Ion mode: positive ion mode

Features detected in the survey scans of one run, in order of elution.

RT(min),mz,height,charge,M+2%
16.64,714.684,3.2e1,-,-
16.64,494.461,2.2e1,-,-
16.64,484.484,2.2e1,-,-
16.64,498.394,1.4e1,-,-
16.64,105.957,1.4e1,-,-
16.64,143.957,1.4e1,-,-
16.64,434.352,9.9e0,-,-
16.65,182.193,5.3e1,-,-
16.65,628.577,4.0e1,-,-
16.65,661.648,3.1e1,-,-
16.65,441.373,2.2e1,-,-
16.65,518.470,2.2e1,-,-
16.66,607.609,5.3e1,-,-
16.66,553.553,4.4e1,-,-
16.66,537.511,3.3e1,-,-
16.66,519.468,2.2e1,-,-
16.66,438.373,1.6e1,-,-
16.66,149.931,9.1e0,-,-
16.67,610.618,6.1e1,-,-
16.67,536.516,4.6e1,-,-
16.67,569.584,2.8e1,-,-
16.68,662.667,5.5e1,-,-
16.68,589.552,3.4e1,-,-
16.68,669.610,3.2e1,-,-
16.68,547.496,3.1e1,-,-
16.68,717.712,1.4e1,-,-
16.68,605.586,5.3e1,-,-
16.68,783.586,5.1e1,-,-
16.68,633.613,4.9e1,-,-
16.68,663.640,2.5e1,-,-
16.68,497.483,1.6e1,-,-
16.69,660.644,5.5e1,-,-
16.69,652.664,4.7e1,-,-
16.69,561.518,3.6e1,-,-
16.69,563.539,3.2e1,-,-
16.69,217.109,3.1e1,-,-
16.69,699.677,1.6e1,-,-
16.70,582.604,5.8e1,-,-
16.70,609.617,4.7e1,-,-
16.70,628.588,3.8e1,-,-
16.70,560.524,3.8e1,-,-
16.70,540.560,3.6e1,-,-
16.70,584.609,2.7e1,-,-
16.71,619.605,5.6e1,-,-
16.71,576.548,5.5e1,-,-
16.71,593.586,5.5e1,-,-
16.71,663.473,3.1e1,-,-
16.71,473.355,2.3e1,-,-
16.72,595.606,5.1e1,-,-
16.72,357.270,4.5e1,-,-
16.72,549.518,3.8e1,-,-
16.72,525.529,2.7e1,-,-
16.72,372.316,2.4e1,-,-
16.73,614.562,4.9e1,-,-
16.73,551.528,4.8e1,-,-
16.73,537.522,3.2e1,-,-
16.73,557.477,2.5e1,-,-
16.73,705.699,2.3e1,-,-
16.73,584.623,2.2e1,-,-
16.73,139.988,9.3e0,-,-
16.73,510.507,4.5e1,-,-
16.73,523.496,3.0e1,-,-
16.73,687.651,2.7e1,-,-
16.73,758.738,2.1e1,-,-
16.74,616.577,5.9e1,-,-
16.74,631.592,5.5e1,-,-
16.74,385.300,2.6e1,-,-
16.74,479.432,1.5e1,-,-
16.75,644.619,5.1e1,-,-
16.75,538.542,4.7e1,-,-
16.75,567.570,4.1e1,-,-
16.75,313.243,2.9e1,-,-
16.75,521.481,2.5e1,-,-
16.75,355.286,1.8e1,-,-
16.75,763.520,1.8e1,-,-
16.75,170.096,1.3e1,-,-
16.76,607.593,5.7e1,-,-
16.76,591.570,5.4e1,-,-
16.76,574.538,5.2e1,-,-
16.76,617.579,5.0e1,-,-
16.76,613.559,3.9e1,-,-
16.76,710.693,3.0e1,-,-
16.76,746.730,2.6e1,-,-
16.76,639.677,2.5e1,-,-
16.76,540.432,1.1e1,-,-
16.77,581.580,5.6e1,-,-
16.77,674.656,5.5e1,-,-
16.77,575.535,4.2e1,-,-
16.77,482.474,2.1e1,-,-
16.78,595.594,5.3e1,-,-
16.78,637.643,4.7e1,-,-
16.78,572.500,3.8e1,-,-
16.78,496.485,3.1e1,-,-
16.78,571.500,2.7e1,-,-
16.78,733.726,1.9e1,-,-
16.79,532.475,3.3e1,-,-
16.79,357.263,3.1e1,-,-
16.79,385.295,2.9e1,-,-
16.79,429.323,2.7e1,-,-
16.79,112.089,1.4e1,-,-
